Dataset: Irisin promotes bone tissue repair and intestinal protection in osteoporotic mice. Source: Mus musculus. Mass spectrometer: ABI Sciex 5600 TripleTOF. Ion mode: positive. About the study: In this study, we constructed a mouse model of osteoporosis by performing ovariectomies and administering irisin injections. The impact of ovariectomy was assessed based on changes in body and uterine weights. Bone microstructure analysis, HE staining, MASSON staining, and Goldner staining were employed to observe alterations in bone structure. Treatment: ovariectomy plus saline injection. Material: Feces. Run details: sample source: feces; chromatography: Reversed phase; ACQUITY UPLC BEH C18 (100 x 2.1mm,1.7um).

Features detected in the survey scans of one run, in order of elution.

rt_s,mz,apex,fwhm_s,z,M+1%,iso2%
233,347.149,1.1e6,5,-,-,-
233,327.192,9.2e5,6,-,-,-
234,381.311,8.5e6,4,1,22,-
234,257.175,3.1e6,7,1,17,-
234,239.164,2.0e6,11,-,-,-
235,236.128,8.8e6,5,1,11,-
235,375.228,3.0e6,4,1,21,-
235,539.333,2.6e6,8,1,31,-
235,120.081,2.2e6,9,-,-,-
235,442.291,1.2e6,9,-,-,-
235,437.301,4.7e6,9,1,26,-
235,417.275,2.2e6,6,1,32,-
235,466.316,1.5e6,4,1,31,-
235,430.295,1.5e6,6,-,-,-
235,97.992,1.4e6,107,-,-,-
235,459.283,1.4e6,9,-,-,-
236,219.174,9.3e6,13,1,16,-
236,109.023,1.4e6,56,-,-,-
236,280.227,1.1e6,4,-,-,-
236,563.391,9.9e5,12,-,-,-
237,90.526,8.9e6,113,-,-,-
237,407.291,5.5e6,4,1,22,-
237,457.331,2.8e6,7,1,28,-
237,344.171,2.5e6,9,1,18,-
237,247.133,2.2e6,6,-,-,-
237,123.041,1.4e6,112,-,-,-
237,454.328,1.1e6,7,-,-,-
237,283.154,1.1e6,5,-,-,-
238,102.034,1.0e7,77,-,-,-
238,384.286,3.4e6,9,1,19,-
238,494.311,3.0e6,7,1,28,42
238,349.201,2.9e6,4,1,21,-
238,193.086,1.5e6,6,-,-,-
238,469.292,1.2e6,6,-,-,-
238,331.191,1.0e6,5,-,-,-
238,397.306,5.1e6,4,1,22,-
238,81.521,3.4e6,90,-,-,-
238,421.307,2.6e6,8,1,26,-
238,145.035,1.7e6,112,-,-,-
238,375.264,1.0e6,6,-,-,-
238,430.226,9.5e5,14,-,-,-
239,417.332,5.6e6,4,1,24,-
239,89.507,4.7e6,67,-,-,-
239,110.522,1.7e6,14,-,-,-
239,139.018,1.1e6,75,-,-,-
240,210.112,2.1e6,14,-,-,-
240,278.212,1.2e6,4,-,-,-
240,196.133,4.5e6,6,1,12,-
240,94.045,4.4e6,90,-,-,-
240,419.290,4.1e6,13,-,-,-
240,448.305,1.4e6,5,-,-,-
241,215.128,3.3e6,9,-,-,-
241,255.120,1.4e6,10,-,-,-
241,314.269,9.8e5,19,-,-,-
242,190.086,6.5e6,6,1,11,-
242,130.065,2.3e6,6,-,-,-
242,636.385,1.2e6,4,-,-,-
242,517.328,1.2e6,8,-,-,-
242,278.196,9.4e5,9,-,-,-
243,113.964,4.1e6,90,-,-,-
243,154.990,7.1e6,77,-,-,-
243,432.242,3.9e6,17,1,25,-
243,359.258,3.4e6,9,1,23,-
243,345.227,2.9e6,4,-,-,-
243,341.247,1.6e6,8,-,-,-
243,427.321,1.4e6,11,-,-,-
243,263.212,1.3e6,4,-,-,-
243,168.065,1.0e6,11,-,-,-
243,433.332,9.1e5,10,-,-,-
244,557.343,8.2e6,6,1,37,8
244,99.531,3.0e6,112,-,-,-
244,242.211,1.9e6,3,-,-,-
244,465.271,1.0e6,20,-,-,-
245,489.321,9.5e6,5,1,29,-
245,471.310,6.9e6,6,1,32,-
245,182.985,6.1e6,59,-,-,-
245,453.300,4.9e6,5,1,33,-
245,254.190,3.6e6,5,1,22,-
245,327.232,2.7e6,9,1,20,-
245,359.269,2.3e6,8,1,26,-
245,606.374,1.8e6,5,1,44,-
245,425.303,1.2e6,15,-,-,-
245,449.326,1.1e6,11,-,-,-
245,271.649,9.0e5,13,-,-,-
245,135.117,4.2e6,6,1,8,-
245,443.316,2.0e6,6,-,-,-
245,227.128,1.4e6,8,-,-,-
245,325.677,9.0e5,4,-,-,-
246,195.138,8.4e6,10,1,14,-
246,413.304,4.7e6,8,1,26,-
246,216.159,4.2e6,12,1,11,-
246,431.315,2.9e6,8,1,32,-
246,185.081,2.2e6,6,-,-,-
246,561.374,1.6e6,6,1,35,-
246,216.196,1.4e6,4,-,-,-
246,420.294,1.2e6,13,-,-,-
247,290.269,8.8e6,5,1,17,-
247,269.117,4.1e6,4,1,17,-
247,253.143,2.2e6,7,-,-,-
247,425.289,2.6e6,6,-,-,-
